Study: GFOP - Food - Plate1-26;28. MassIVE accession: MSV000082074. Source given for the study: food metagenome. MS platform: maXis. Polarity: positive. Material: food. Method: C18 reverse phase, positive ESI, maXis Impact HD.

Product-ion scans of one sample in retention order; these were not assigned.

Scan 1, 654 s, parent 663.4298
major (> 50 %):
663.4291
minor (≤ 15 %):
365.1011 / 661.4381

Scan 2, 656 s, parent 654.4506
major (> 50 %):
654.4509
minor (≤ 15 %):
141.1637 / 177.1088 / 331.2095 / 337.0997 / 338.1045 / 365.0932

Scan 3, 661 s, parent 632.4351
major (> 50 %):
632.4378
minor (≤ 15 %):
133.0849 / 141.1605 / 630.4152

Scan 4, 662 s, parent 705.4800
major (> 50 %):
705.4821
moderate (15–50 %):
576.4962 / 577.5092
minor (≤ 15 %):
85.0999 / 117.0905 / 141.1606 / 203.0472 / 239.2281 / 247.1914 / 365.0971 / 475.2892 / 575.4888 / 578.5093 / 703.1344

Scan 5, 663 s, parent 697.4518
major (> 50 %):
697.4515
moderate (15–50 %):
575.4965
minor (≤ 15 %):
93.0684 / 141.1636 / 145.0978 / 147.1145 / 183.0392 / 331.2023 / 337.2755 / 365.0960 / 571.4606 / 573.4816 / 576.4947 / 597.4761 / 599.4983 / 600.4775 / 679.4471

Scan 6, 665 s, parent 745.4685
major (> 50 %):
148.9949 / 619.4608 / 745.4706
moderate (15–50 %):
597.4797 / 601.5014 / 620.4637
minor (≤ 15 %):
95.0850 / 123.1173 / 147.1186 / 149.9987 / 167.0065 / 465.2288 / 467.2518 / 598.4799 / 599.4877 / 600.4955 / 602.5123 / 621.4661 / 637.4662 / 741.8161 / 742.1481 / 742.4783

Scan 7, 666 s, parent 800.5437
major (> 50 %):
800.5400
minor (≤ 15 %):
85.0981 / 177.1059 / 672.5888 / 746.1531 / 746.4739

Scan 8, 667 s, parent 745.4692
major (> 50 %):
148.9940 / 619.4600 / 745.4657
moderate (15–50 %):
597.4785 / 601.4958 / 620.4628
minor (≤ 15 %):
85.1012 / 95.0853 / 109.0997 / 123.1169 / 141.1623 / 150.0000 / 167.0087 / 177.1085 / 465.2286 / 467.2479 / 598.4851 / 599.4890 / 600.4932 / 619.3401 / 621.4631 / 742.4188

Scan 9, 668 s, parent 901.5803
major (> 50 %):
901.5828
minor (≤ 15 %):
87.0408 / 157.1192 / 200.1184 / 229.1415 / 475.2806 / 476.2914 / 533.3216 / 534.3288 / 591.3652 / 592.3586 / 649.4039 / 650.4089 / 707.4456 / 708.4478 / 765.4816 / 823.5202 / 824.5253 / 881.5728 / 897.6064 / 899.1091 / 899.5900

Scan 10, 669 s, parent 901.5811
major (> 50 %):
901.5834
minor (≤ 15 %):
87.0431 / 157.1209 / 200.1171 / 359.1937 / 417.2408 / 475.2812 / 533.3199 / 534.3334 / 591.3621 / 592.3683 / 649.4020 / 707.4390 / 708.4467 / 765.4849 / 766.4874 / 823.5232 / 878.5809 / 881.5810 / 882.5768 / 899.1153 / 899.6017

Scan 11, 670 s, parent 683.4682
major (> 50 %):
683.4668
minor (≤ 15 %):
85.0992 / 117.0877 / 386.3404 / 681.3921

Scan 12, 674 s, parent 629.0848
major (> 50 %):
629.0830
minor (≤ 15 %):
380.2459 / 447.2849 / 467.8045 / 505.3283 / 621.4133

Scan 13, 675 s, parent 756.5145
major (> 50 %):
756.5161
minor (≤ 15 %):
99.1149 / 141.1622 / 184.0675 / 199.2051 / 337.1602 / 365.1055 / 575.5070 / 631.5544 / 632.5507

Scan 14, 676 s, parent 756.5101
major (> 50 %):
756.5145
minor (≤ 15 %):
115.1088 / 141.1602 / 184.0718 / 337.1595 / 575.5063 / 621.4800 / 631.5556 / 632.5641 / 702.1219 / 702.7956

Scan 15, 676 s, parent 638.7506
major (> 50 %):
638.7542
moderate (15–50 %):
636.4841
minor (≤ 15 %):
600.5058

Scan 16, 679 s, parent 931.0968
major (> 50 %):
931.1020
minor (≤ 15 %):
87.0421 / 99.0802 / 117.0884 / 157.1205 / 200.1190 / 229.1357 / 417.2448 / 475.2701 / 533.3204 / 534.3278 / 591.3580 / 649.4099 / 650.4005 / 707.4418 / 765.4847 / 767.4531 / 823.5186 / 882.5687 / 928.1304 / 928.6290 / 929.1331

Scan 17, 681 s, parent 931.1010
major (> 50 %):
931.1030
minor (≤ 15 %):
87.0421 / 99.0777 / 117.0889 / 157.1221 / 175.1314 / 200.1171 / 359.2074 / 417.2386 / 475.2837 / 533.3206 / 591.3558 / 649.3969 / 707.4450 / 765.4728 / 767.4639 / 823.5298 / 882.5751 / 908.0920 / 928.6215 / 929.0884 / 929.1353

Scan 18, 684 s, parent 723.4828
major (> 50 %):
597.4773
moderate (15–50 %):
148.9961 / 598.4820 / 599.4948 / 721.4722 / 721.8030 / 723.4843
minor (≤ 15 %):
109.1000 / 147.1103 / 149.1306 / 155.0114 / 173.1295 / 261.2178 / 335.2537 / 337.2662 / 365.0969 / 575.4946 / 576.4998 / 685.4091 / 720.4745

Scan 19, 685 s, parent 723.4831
major (> 50 %):
597.4755
moderate (15–50 %):
148.9946 / 598.4774 / 599.4843 / 721.4672 / 721.8049 / 723.4812
minor (≤ 15 %):
81.0688 / 95.0853 / 121.0950 / 127.0128 / 135.1151 / 167.0053 / 183.0367 / 261.2137 / 263.2261 / 337.2683 / 365.0999 / 575.4970 / 576.5010 / 577.4977 / 720.4503

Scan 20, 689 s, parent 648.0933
major (> 50 %):
648.0927
minor (≤ 15 %):
313.1987 / 337.1044 / 380.2339 / 389.2407 / 438.2836 / 505.3357 / 621.3964 / 644.7498

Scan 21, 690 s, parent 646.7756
major (> 50 %):
643.4216 / 643.7556 / 644.0910
moderate (15–50 %):
337.1026
minor (≤ 15 %):
117.0908 / 438.2801 / 447.2815 / 467.8006 / 475.2795 / 505.3341 / 533.3177 / 539.3268 / 621.4044 / 632.0728 / 644.4073

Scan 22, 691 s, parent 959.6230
major (> 50 %):
959.6206
minor (≤ 15 %):
87.0433 / 157.1167 / 200.1173 / 417.2383 / 418.2452 / 475.2724 / 533.3228 / 591.3655 / 592.3708 / 649.3998 / 707.4414 / 766.4901 / 823.5253 / 881.5615 / 882.5658 / 937.1224 / 957.1315 / 957.6443

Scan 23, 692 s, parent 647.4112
major (> 50 %):
644.0911 / 647.4084
moderate (15–50 %):
632.0858 / 643.7568 / 644.4225
minor (≤ 15 %):
409.2614 / 447.2885 / 475.2834 / 505.3250 / 531.3135 / 563.3619 / 621.4047 / 632.4140 / 644.7595 / 645.0880

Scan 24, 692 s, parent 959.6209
major (> 50 %):
959.6183
minor (≤ 15 %):
115.0740 / 200.1222 / 417.2396 / 475.2766 / 533.3387 / 591.3600 / 649.3882 / 650.4006 / 707.4434 / 708.4487 / 765.4854 / 766.4926 / 823.5221 / 881.5740 / 939.6289 / 955.6373 / 957.1343 / 957.6553

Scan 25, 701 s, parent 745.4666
major (> 50 %):
148.9942 / 742.0081 / 745.4655
moderate (15–50 %):
597.4835 / 619.4581 / 620.4589 / 742.5156
minor (≤ 15 %):
167.0067 / 467.2390 / 598.4775 / 599.4721 / 621.4758 / 742.1625 / 743.0252 / 743.4131

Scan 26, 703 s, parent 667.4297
major (> 50 %):
667.4329
minor (≤ 15 %):
87.0409 / 389.2476 / 423.2505 / 510.8163 / 533.3105 / 568.3634 / 591.3564 / 649.4020 / 651.7607 / 652.4294 / 663.9252 / 664.1826 / 664.4194 / 664.6771 / 665.5255

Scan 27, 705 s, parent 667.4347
major (> 50 %):
667.4305
minor (≤ 15 %):
175.1309 / 423.2556 / 447.2913 / 467.2918 / 481.3041 / 505.3189 / 510.5617 / 649.4016 / 651.4195 / 652.0872 / 652.4329 / 663.7811 / 663.9067 / 664.4236 / 665.5271

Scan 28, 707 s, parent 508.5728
major (> 50 %):
508.5719
minor (≤ 15 %):
381.3209 / 506.5550

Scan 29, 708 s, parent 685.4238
major (> 50 %):
685.4241
minor (≤ 15 %):
667.4448

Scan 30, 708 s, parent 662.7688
major (> 50 %):
662.7722
moderate (15–50 %):
495.2530 / 551.3140 / 607.3829
minor (≤ 15 %):
87.0422 / 233.1735 / 313.6956 / 359.1895 / 409.7658 / 438.2793 / 467.3045 / 475.2832 / 481.3012 / 496.2667 / 496.3167 / 496.8273 / 608.3763 / 660.5404
